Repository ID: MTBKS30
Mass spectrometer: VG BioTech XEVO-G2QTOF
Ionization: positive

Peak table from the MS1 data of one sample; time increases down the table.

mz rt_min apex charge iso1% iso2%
594.307 4.87 1.4e3 - - -
231.051 4.87 7.7e2 - - -
915.424 4.87 7.0e2 1 45 -
588.265 4.87 1.2e3 - - -
955.385 4.87 8.9e2 - - -
585.338 4.87 7.0e2 - - -
109.101 4.87 1.8e3 - - -
1069.539 4.88 1.3e3 - - -
1070.517 4.88 7.2e2 - - -
691.371 4.88 8.3e2 1 40 -
737.321 4.88 7.6e2 - - -
457.300 4.88 6.5e2 1 49 -
739.345 4.88 9.4e2 - - -
441.200 4.88 6.4e2 - - -
787.294 4.88 6.3e2 - - -
458.207 4.88 6.3e2 - - -
462.234 4.88 7.1e2 - - -
441.209 4.89 1.4e3 - - -
623.377 4.89 7.4e2 - - -
451.252 4.89 6.0e2 - - -
785.434 4.89 1.7e3 - - -
311.239 4.89 1.5e3 - - -
622.268 4.89 5.8e2 1 42 -
487.267 4.90 8.0e2 - - -
587.364 4.90 6.8e2 - - -
565.227 4.90 6.1e2 - - -
339.102 4.90 9.4e2 - - -
585.248 4.90 6.6e2 - - -
461.239 4.90 1.3e3 - - -
426.299 4.90 1.2e3 - - -
451.244 4.90 6.8e2 - - -
547.204 4.91 1.2e3 1 43 -
917.439 4.91 1.2e3 - - -
737.332 4.91 7.4e2 1 46 -
565.212 4.91 1.7e3 - - -
469.257 4.91 8.7e2 - - -
389.286 4.91 6.8e2 - - -
547.181 4.91 6.7e2 - - -
408.300 4.91 9.6e2 - - -
549.211 4.91 7.6e2 1 48 -
591.279 4.91 1.4e3 - - -
725.294 4.91 7.8e2 - - -
625.290 4.91 6.2e2 - - -
567.230 4.91 9.9e2 1 35 -
593.311 4.91 9.3e2 1 51 -
444.317 4.91 9.0e2 - - -
868.381 4.91 8.2e2 1 46 -
522.213 4.91 6.9e2 - - -
585.337 4.92 9.2e2 - - -
426.308 4.92 1.7e3 - - -
406.284 4.92 1.8e3 - - -
299.234 4.92 1.6e3 - - -
346.243 4.92 1.3e3 - - -
460.310 4.92 1.1e3 - - -
989.529 4.92 8.8e2 1 47 -
809.440 4.92 6.7e2 - - -
485.250 4.92 6.3e2 - - -
828.427 4.92 6.2e2 - - -
330.248 4.92 6.0e2 - - -
225.151 4.92 5.6e2 - - -
593.286 4.92 1.3e3 - - -
785.418 4.92 1.1e3 - - -
408.295 4.92 1.0e3 - - -
467.246 4.92 6.8e2 - - -
647.383 4.92 8.6e2 - - -
623.372 4.92 7.3e2 - - -
629.371 4.92 5.6e2 - - -
251.178 4.93 1.5e3 1 27 -
291.210 4.93 1.2e3 - - -
621.365 4.93 1.2e3 - - -
785.441 4.93 1.1e3 1 44 -
828.458 4.93 9.3e2 - - -
547.212 4.93 9.0e2 - - -
271.205 4.93 7.8e2 - - -
587.356 4.93 7.3e2 - - -
624.291 4.93 9.2e2 - - -
460.317 4.93 8.2e2 - - -
563.245 4.93 7.0e2 - - -
169.049 4.93 7.4e2 - - -
299.200 4.93 7.0e2 - - -
387.266 4.93 6.2e2 - - -
455.280 4.93 5.8e2 - - -
311.236 4.93 1.6e3 - - -
1194.574 4.93 1.4e3 1 53 -
990.506 4.93 1.3e3 - - -
565.220 4.93 1.1e3 - - -
451.250 4.93 6.0e2 - - -
301.178 4.93 5.8e2 - - -
605.364 4.94 1.4e3 - - -
809.417 4.94 1.0e3 - - -
606.286 4.94 8.9e2 - - -
1014.509 4.94 7.9e2 1 28 -
1195.553 4.94 6.8e2 - - -
391.115 4.94 6.4e2 - - -
567.213 4.94 6.0e2 - - -
590.266 4.94 1.6e3 1 53 -
809.430 4.94 1.3e3 1 38 -
989.515 4.94 1.2e3 - - -
1013.477 4.94 1.1e3 - - -
605.353 4.94 9.7e2 - - -
781.364 4.94 9.3e2 - - -
827.417 4.94 6.4e2 - - -
444.323 4.94 6.2e2 - - -
1032.531 4.94 6.0e2 - - -
346.245 4.94 1.6e3 - - -
365.137 4.94 1.3e3 - - -
409.136 4.94 8.3e2 - - -
281.229 4.94 8.0e2 - - -
809.443 4.94 7.8e2 - - -
310.219 4.94 7.5e2 - - -
609.275 4.94 6.3e2 - - -
1031.501 4.94 1.8e3 1 51 -
827.444 4.94 1.7e3 1 36 15
299.237 4.94 1.7e3 1 15 -
1013.495 4.94 1.6e3 - - -
1031.521 4.94 1.1e3 - - -
367.122 4.94 7.3e2 - - -
547.206 4.94 6.9e2 - - -
391.128 4.95 8.8e2 - - -
609.291 4.95 7.4e2 - - -
389.283 4.95 6.2e2 - - -
605.378 4.95 7.5e2 - - -
1194.598 4.95 6.7e2 1 48 -
457.197 4.95 6.5e2 - - -
647.385 4.95 6.5e2 - - -
299.197 4.95 5.7e2 - - -
303.231 4.95 5.6e2 - - -
571.196 4.95 7.2e2 - - -
299.209 4.95 6.2e2 - - -
346.236 4.95 5.8e2 - - -
1013.514 4.95 1.2e3 - - -
453.263 4.95 9.1e2 - - -
635.310 4.95 8.1e2 - - -
444.316 4.95 7.2e2 - - -
552.228 4.95 7.0e2 - - -
817.314 4.95 5.9e2 - - -
365.142 4.96 1.9e3 - - -
285.221 4.96 9.1e2 - - -
391.116 4.96 8.5e2 - - -
314.139 4.96 6.0e2 - - -
754.320 4.96 1.2e3 - - -
424.287 4.96 1.2e3 - - -
267.173 4.96 6.2e2 - - -
339.107 4.96 9.4e2 - - -
425.263 4.96 7.9e2 - - -
453.271 4.96 6.6e2 - - -
239.180 4.96 6.4e2 - - -
990.487 4.96 5.8e2 - - -
109.028 4.96 8.1e2 - - -
460.231 4.96 8.1e2 1 43 -
735.313 4.97 8.1e2 - - -
267.176 4.97 6.2e2 - - -
299.202 4.97 6.9e2 - - -
789.389 4.97 6.4e2 - - -
391.124 4.97 5.9e2 - - -
549.207 4.97 5.8e2 - - -
535.235 4.97 1.6e3 - - -
291.210 4.97 7.7e2 - - -
460.225 4.97 6.3e2 - - -
1263.641 4.97 6.1e2 1 48 -
531.204 4.97 5.8e2 - - -
437.265 4.97 5.6e2 - - -
309.231 4.98 9.7e2 - - -
635.301 4.98 8.8e2 - - -
609.286 4.98 6.9e2 1 60 -
603.342 4.98 6.1e2 - - -
627.291 4.98 1.4e3 - - -
329.244 4.98 9.2e2 - - -
426.315 4.98 5.8e2 - - -
576.298 4.98 1.5e3 - - -
127.039 4.98 1.5e3 - - -
567.224 4.98 1.4e3 1 23 -
637.316 4.98 1.1e3 - - -
592.289 4.98 1.0e3 - - -
646.382 4.98 9.8e2 1 54 -
628.360 4.98 7.1e2 - - -
310.225 4.98 7.1e2 - - -
1263.655 4.98 6.4e2 - - -
810.328 4.98 6.2e2 - - -
251.183 4.98 1.1e3 - - -
421.188 4.98 7.5e2 - - -
535.215 4.98 7.3e2 - - -
627.372 4.98 6.8e2 - - -
1468.752 4.99 1.6e3 - - -
346.247 4.99 1.3e3 - - -
810.348 4.99 1.2e3 1 51 -
281.225 4.99 8.0e2 - - -
1469.682 4.99 7.5e2 - - -
145.049 4.99 6.2e2 - - -
294.634 4.99 1.2e3 - - -
365.143 4.99 1.2e3 - - -
269.188 4.99 8.2e2 - - -
122.027 4.99 7.2e2 - - -
990.368 4.99 6.1e2 - - -
453.264 4.99 5.9e2 - - -
317.247 4.99 5.6e2 - - -
285.629 4.99 1.1e3 - - -
808.424 4.99 1.0e3 - - -
299.244 4.99 1.0e3 - - -
771.396 4.99 6.4e2 1 41 -
441.201 4.99 6.1e2 - - -
549.226 4.99 6.0e2 - - -
460.327 4.99 5.9e2 - - -
810.362 4.99 5.7e2 - - -
789.414 4.99 1.5e3 - - -
299.237 4.99 1.3e3 - - -
990.406 4.99 1.2e3 1 72 29
737.353 4.99 1.2e3 - - -
459.233 4.99 7.9e2 - - -
1247.558 4.99 7.1e2 1 90 -
1082.499 4.99 6.1e2 1 48 -
170.089 4.99 5.9e2 - - -
545.179 4.99 5.7e2 - - -
567.242 4.99 9.9e2 - - -
443.302 4.99 8.1e2 - - -
339.109 4.99 7.7e2 - - -
280.638 4.99 7.2e2 2 40 -
125.096 4.99 8.3e2 - - -
789.388 5.00 1.6e3 - - -
1469.718 5.00 1.2e3 1 21 -
294.640 5.00 7.3e2 - - -
1468.681 5.00 1.5e3 - - -
755.359 5.00 1.2e3 - - -
535.240 5.00 1.1e3 - - -
646.370 5.00 1.0e3 - - -
406.290 5.00 6.1e2 - - -
807.432 5.00 1.6e3 - - -
592.281 5.00 8.8e2 - - -
627.353 5.00 1.4e3 - - -
177.050 5.00 1.1e3 - - -
443.311 5.00 8.5e2 - - -
663.381 5.00 6.3e2 - - -
329.242 5.00 5.8e2 - - -
781.349 5.00 5.7e2 - - -
440.175 5.00 5.6e2 - - -
735.316 5.00 1.1e3 - - -
722.341 5.00 9.0e2 - - -
365.141 5.00 8.6e2 - - -
406.281 5.01 1.3e3 - - -
420.175 5.01 1.2e3 - - -
627.364 5.01 7.1e2 - - -
790.411 5.01 6.3e2 - - -
807.401 5.01 1.4e3 - - -
1406.653 5.01 7.3e2 1 87 -
574.285 5.01 6.7e2 - - -
328.235 5.01 1.4e3 - - -
608.263 5.01 1.0e3 - - -
756.325 5.01 9.2e2 - - -
455.277 5.01 8.0e2 1 38 -
299.239 5.01 7.7e2 - - -
421.186 5.01 7.1e2 - - -
437.269 5.01 5.7e2 - - -
439.282 5.01 1.8e3 - - -
707.365 5.01 7.5e2 - - -
269.190 5.01 7.4e2 - - -
689.348 5.01 6.8e2 - - -
339.106 5.01 6.0e2 - - -
367.120 5.01 5.7e2 - - -
191.143 5.01 1.3e3 - - -
723.358 5.02 1.9e3 1 36 -
421.273 5.02 1.3e3 - - -
627.288 5.02 8.7e2 - - -
346.241 5.02 8.1e2 - - -
735.329 5.02 6.6e2 - - -
251.180 5.02 1.1e3 - - -
1406.616 5.02 5.6e2 1 68 -
175.149 5.02 8.0e2 - - -
111.019 5.02 6.4e2 - - -
459.218 5.02 5.8e2 - - -
784.403 5.02 5.5e2 - - -
439.209 5.02 1.2e3 - - -
1029.501 5.02 1.0e3 - - -
784.384 5.02 7.3e2 - - -
723.331 5.03 7.1e2 - - -
646.363 5.03 6.0e2 - - -
783.376 5.03 1.4e3 - - -
406.279 5.03 5.8e2 - - -
721.356 5.03 8.5e2 - - -
460.307 5.03 8.4e2 - - -
420.183 5.03 8.3e2 - - -
806.469 5.03 7.1e2 - - -
765.379 5.03 6.3e2 - - -
626.276 5.03 1.0e3 - - -
626.300 5.03 8.7e2 - - -
825.443 5.03 6.2e2 - - -
175.147 5.04 1.2e3 - - -
483.309 5.04 8.0e2 - - -
339.111 5.04 6.2e2 - - -
784.380 5.04 6.0e2 - - -
593.306 5.04 1.1e3 - - -
735.308 5.04 8.3e2 - - -
1029.477 5.04 8.2e2 1 77 31
591.279 5.04 1.3e3 - - -
663.373 5.04 6.8e2 - - -
1029.492 5.04 6.4e2 - - -
583.222 5.04 1.4e3 - - -
453.256 5.04 7.4e2 - - -
404.189 5.05 1.9e3 - - -
255.207 5.05 6.5e2 - - -
567.232 5.05 9.3e2 - - -
422.199 5.05 1.7e3 - - -
285.220 5.05 7.8e2 - - -
739.367 5.05 5.6e2 - - -
175.149 5.05 1.1e3 1 18 -
783.374 5.05 6.2e2 - - -
740.355 5.05 6.2e2 - - -
417.239 5.05 5.7e2 - - -
125.095 5.05 7.1e2 - - -
551.232 5.06 1.4e3 1 42 23
435.252 5.06 1.0e3 - - -
406.289 5.06 6.2e2 - - -
251.178 5.06 9.1e2 - - -
814.304 5.06 7.3e2 - - -
719.323 5.06 6.7e2 - - -
123.080 5.06 6.6e2 - - -
621.375 5.06 1.1e3 - - -
407.268 5.06 6.2e2 - - -
610.289 5.06 1.3e3 - - -
453.260 5.06 9.1e2 - - -
621.363 5.07 1.7e3 1 34 -
594.300 5.07 1.4e3 1 20 -
253.194 5.07 1.0e3 - - -
535.211 5.07 6.5e2 - - -
407.257 5.07 6.2e2 - - -
814.279 5.07 6.0e2 - - -
303.230 5.07 5.7e2 - - -
549.213 5.07 1.4e3 1 31 -
591.274 5.07 8.1e2 - - -
719.330 5.07 7.8e2 1 65 -
435.261 5.07 9.1e2 1 29 35
739.316 5.07 8.7e2 - - -
285.225 5.07 6.8e2 - - -
609.311 5.07 1.4e3 1 49 19
339.111 5.07 8.1e2 - - -
591.283 5.07 6.2e2 - - -
269.189 5.07 6.1e2 - - -
443.309 5.08 6.6e2 - - -
339.108 5.08 1.2e3 - - -
814.287 5.08 1.1e3 1 31 -
453.264 5.08 8.3e2 - - -
251.182 5.08 7.3e2 - - -
719.319 5.08 7.2e2 - - -
209.153 5.08 7.1e2 - - -
624.277 5.08 1.3e3 - - -
639.374 5.08 7.1e2 - - -
740.357 5.08 1.1e3 - - -
271.206 5.08 5.6e2 - - -
285.222 5.08 8.0e2 - - -
549.227 5.08 7.8e2 - - -
599.221 5.08 6.4e2 1 33 -
567.231 5.09 1.1e3 - - -
404.185 5.09 9.9e2 - - -
249.145 5.09 6.0e2 - - -
531.201 5.09 7.5e2 1 43 -
251.178 5.09 5.9e2 - - -
574.295 5.09 1.2e3 1 37 -
740.329 5.09 6.8e2 - - -
442.313 5.10 8.6e2 1 46 -
621.360 5.10 5.9e2 - - -
339.107 5.10 1.1e3 - - -
195.066 5.10 5.7e2 - - -
739.328 5.10 1.6e3 - - -
740.349 5.10 7.1e2 - - -
721.337 5.11 5.7e2 - - -
591.288 5.11 7.4e2 - - -
158.961 5.11 8.2e2 - - -
533.232 5.12 7.0e2 - - -
575.289 5.12 6.1e2 - - -
467.235 5.12 5.9e2 - - -
201.163 5.12 5.8e2 - - -
689.358 5.13 5.7e2 1 61 -
624.285 5.13 5.8e2 - - -
501.311 5.13 5.8e2 - - -
725.368 5.13 7.9e2 - - -
691.352 5.13 6.3e2 - - -
517.311 5.13 5.9e2 - - -
442.304 5.14 1.4e3 - - -
329.250 5.14 5.8e2 1 31 -
405.278 5.14 1.4e3 - - -
424.291 5.14 1.4e3 - - -
267.180 5.14 6.3e2 - - -
267.171 5.14 9.2e2 - - -
689.350 5.14 8.2e2 - - -
255.210 5.14 1.0e3 1 21 -
709.381 5.14 6.4e2 - - -
501.321 5.14 5.9e2 1 43 -
187.096 5.14 6.3e2 - - -
705.355 5.15 9.0e2 1 61 -
273.221 5.15 6.0e2 - - -
267.176 5.15 8.0e2 - - -
127.038 5.15 7.0e2 - - -
311.237 5.15 6.6e2 - - -
705.342 5.15 9.5e2 - - -
525.359 5.15 7.4e2 - - -
830.295 5.15 6.8e2 - - -
255.204 5.15 6.4e2 - - -
191.141 5.15 6.1e2 - - -
443.279 5.15 6.8e2 1 31 -
329.248 5.15 5.8e2 - - -
421.274 5.15 1.2e3 - - -
